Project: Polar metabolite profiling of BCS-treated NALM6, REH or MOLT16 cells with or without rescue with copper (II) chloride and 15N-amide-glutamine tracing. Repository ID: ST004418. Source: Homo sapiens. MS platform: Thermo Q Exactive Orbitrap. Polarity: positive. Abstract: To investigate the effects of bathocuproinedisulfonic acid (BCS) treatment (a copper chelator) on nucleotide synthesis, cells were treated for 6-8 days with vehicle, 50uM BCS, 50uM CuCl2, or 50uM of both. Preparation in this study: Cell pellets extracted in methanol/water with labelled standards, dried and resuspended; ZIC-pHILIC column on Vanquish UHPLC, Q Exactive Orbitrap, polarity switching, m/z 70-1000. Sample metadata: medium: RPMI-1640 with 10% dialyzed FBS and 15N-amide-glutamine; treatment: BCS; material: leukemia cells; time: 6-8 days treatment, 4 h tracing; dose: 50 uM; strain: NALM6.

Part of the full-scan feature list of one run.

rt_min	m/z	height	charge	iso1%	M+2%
2.98	761.987	1.0e5	-	-	-
2.98	518.257	6.9e4	-	-	-
3.01	196.017	8.3e4	-	-	-
3.01	161.165	7.8e4	-	-	-
3.03	87.092	7.3e5	-	-	-
3.03	111.092	7.0e5	-	-	-
3.03	81.045	5.1e5	-	-	-
3.03	74.060	4.6e5	-	-	-
3.03	99.092	2.7e5	-	-	-
3.03	152.118	1.4e5	-	-	-
3.03	172.072	1.4e5	-	-	-
3.03	90.055	1.2e5	-	-	-
3.03	185.104	8.5e4	-	-	-
3.03	228.232	7.5e4	-	-	-
3.03	135.102	7.2e4	-	-	-
3.06	332.330	3.5e5	1	28	-
3.06	170.118	2.4e5	-	-	-
3.06	202.181	1.4e5	-	-	-
3.06	188.129	1.1e5	-	-	-
3.06	457.303	9.9e4	-	-	-
3.08	232.081	2.3e5	-	-	-
3.08	114.066	1.7e5	-	-	-
3.08	114.055	1.6e5	-	-	-
3.08	218.083	1.2e5	-	-	-
3.08	160.061	1.1e5	-	-	-
3.08	219.124	1.1e5	-	-	-
3.08	108.056	1.1e5	-	-	-
3.08	247.130	1.1e5	-	-	-
3.08	230.103	9.5e4	-	-	-
3.08	506.257	9.2e4	-	-	-
3.08	243.134	9.0e4	-	-	-
3.08	223.119	8.8e4	-	-	-
3.08	203.093	8.6e4	-	-	-
3.11	132.066	4.0e5	-	-	-
3.11	141.066	2.7e5	-	-	-
3.11	271.092	2.7e5	-	-	-
3.11	268.960	1.5e5	-	-	-
3.11	314.105	1.1e5	-	-	-
3.11	175.090	7.1e4	-	-	-
3.13	148.097	1.5e5	-	-	-
3.13	296.059	1.1e5	-	-	-
3.13	112.076	8.4e4	-	-	-
3.13	164.067	7.7e4	-	-	-
3.16	797.583	8.1e4	-	-	-
3.16	294.115	7.6e4	-	-	-
3.18	313.102	6.6e5	-	-	-
3.18	126.055	1.3e5	-	-	-
3.18	158.118	8.8e4	-	-	-
3.18	146.081	7.9e4	-	-	-
3.18	228.123	7.0e4	-	-	-
3.20	142.123	1.4e5	-	-	-
3.23	93.021	7.7e4	-	-	-
3.28	498.880	2.6e5	-	-	-
3.28	303.070	1.7e5	-	-	-
3.28	297.107	8.2e4	-	-	-
3.30	147.077	1.4e5	-	-	-
3.30	200.093	7.9e4	-	-	-
3.30	127.050	7.4e4	-	-	-
3.30	180.175	7.3e4	-	-	-
3.30	764.599	6.8e4	-	-	-
3.33	218.066	1.7e5	-	-	-
3.33	277.218	1.3e5	-	-	-
3.33	125.108	6.8e4	-	-	-
3.35	482.905	5.5e5	-	-	-
3.35	140.118	1.6e5	-	-	-
3.35	99.075	1.4e5	-	-	-
3.35	207.074	1.3e5	-	-	-
3.35	155.129	1.3e5	-	-	-
3.35	113.107	1.2e5	-	-	-
3.35	179.129	1.2e5	-	-	-
3.35	206.140	8.9e4	-	-	-
3.35	205.086	7.6e4	-	-	-
3.38	128.118	5.8e5	-	-	-
3.38	243.112	2.3e5	-	-	-
3.38	167.129	1.9e5	-	-	-
3.38	721.503	1.7e5	-	-	-
3.38	194.140	1.4e5	-	-	-
3.38	472.915	1.3e5	-	-	-
3.38	180.125	1.3e5	-	-	-
3.40	222.097	2.2e5	-	-	-
3.43	910.847	3.7e5	1	41	37
3.43	316.040	2.1e5	-	-	-
3.43	284.069	1.7e5	-	-	-
3.43	271.044	1.1e5	-	-	-
3.45	478.953	6.9e5	-	-	-
3.45	290.086	5.0e5	-	-	-
3.45	152.071	4.8e5	-	-	-
3.45	905.891	2.9e5	-	-	-
3.45	243.097	2.0e5	-	-	-
3.45	532.015	2.0e5	-	-	-
3.45	100.039	1.6e5	-	-	-
3.45	134.060	1.1e5	-	-	-
3.48	479.944	6.6e5	-	-	-
3.48	232.154	2.3e5	-	-	-
3.48	896.845	1.5e5	-	-	-
3.48	900.855	1.3e5	-	-	-
3.48	306.080	1.3e5	-	-	-
3.48	484.901	1.2e5	-	-	-
3.48	882.869	1.1e5	-	-	-
3.48	517.015	1.0e5	-	-	-
